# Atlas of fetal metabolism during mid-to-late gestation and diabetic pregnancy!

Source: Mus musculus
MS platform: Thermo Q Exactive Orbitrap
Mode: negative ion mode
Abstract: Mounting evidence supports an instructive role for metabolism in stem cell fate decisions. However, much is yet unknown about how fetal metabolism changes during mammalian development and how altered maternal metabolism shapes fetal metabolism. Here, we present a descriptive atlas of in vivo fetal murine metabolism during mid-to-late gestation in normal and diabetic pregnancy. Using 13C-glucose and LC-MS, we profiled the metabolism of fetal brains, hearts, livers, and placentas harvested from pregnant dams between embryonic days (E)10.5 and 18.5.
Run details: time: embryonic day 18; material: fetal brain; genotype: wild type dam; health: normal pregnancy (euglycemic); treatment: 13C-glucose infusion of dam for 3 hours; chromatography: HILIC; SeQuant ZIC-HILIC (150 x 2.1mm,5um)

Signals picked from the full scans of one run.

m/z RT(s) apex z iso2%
145.0528 439 1.8e5 - -
550.0638 439 1.4e5 - -
767.2389 439 1.4e5 - -
681.1318 439 1.3e5 - -
353.0928 439 1.3e5 - -
341.1472 439 1.1e5 - -
638.1669 439 1.1e5 - -
131.0327 439 1.0e5 - -
130.0125 439 6.3e4 - -
555.1110 439 5.6e4 - -
556.1184 441 2.0e5 - -
71.0119 441 2.0e5 - -
322.0865 441 1.3e5 - -
91.2421 441 1.2e5 - -
201.0189 441 1.1e5 - -
382.0597 441 1.0e5 - -
321.1028 441 1.0e5 - -
73.5669 441 8.7e4 - -
517.2110 441 7.3e4 - -
111.0180 441 5.6e4 - -
642.2241 441 4.9e4 - -
88.0421 445 2.1e5 - -
130.0651 445 2.0e5 - -
152.0420 445 1.9e5 - -
337.0863 445 1.7e5 - -
113.0223 445 1.6e5 - -
407.1974 445 1.6e5 - -
522.0832 445 1.5e5 - -
278.0316 445 1.3e5 - -
304.0762 445 1.2e5 - -
292.0564 445 1.1e5 - -
83.0119 445 8.9e4 - -
283.1115 445 8.0e4 - -
413.1528 445 7.2e4 - -
236.0026 445 7.0e4 - -
90.0258 445 4.5e4 - -
73.6789 445 3.4e4 - -
88.0468 447 1.7e5 - -
121.0387 447 1.4e5 - -
88.0357 447 1.2e5 - -
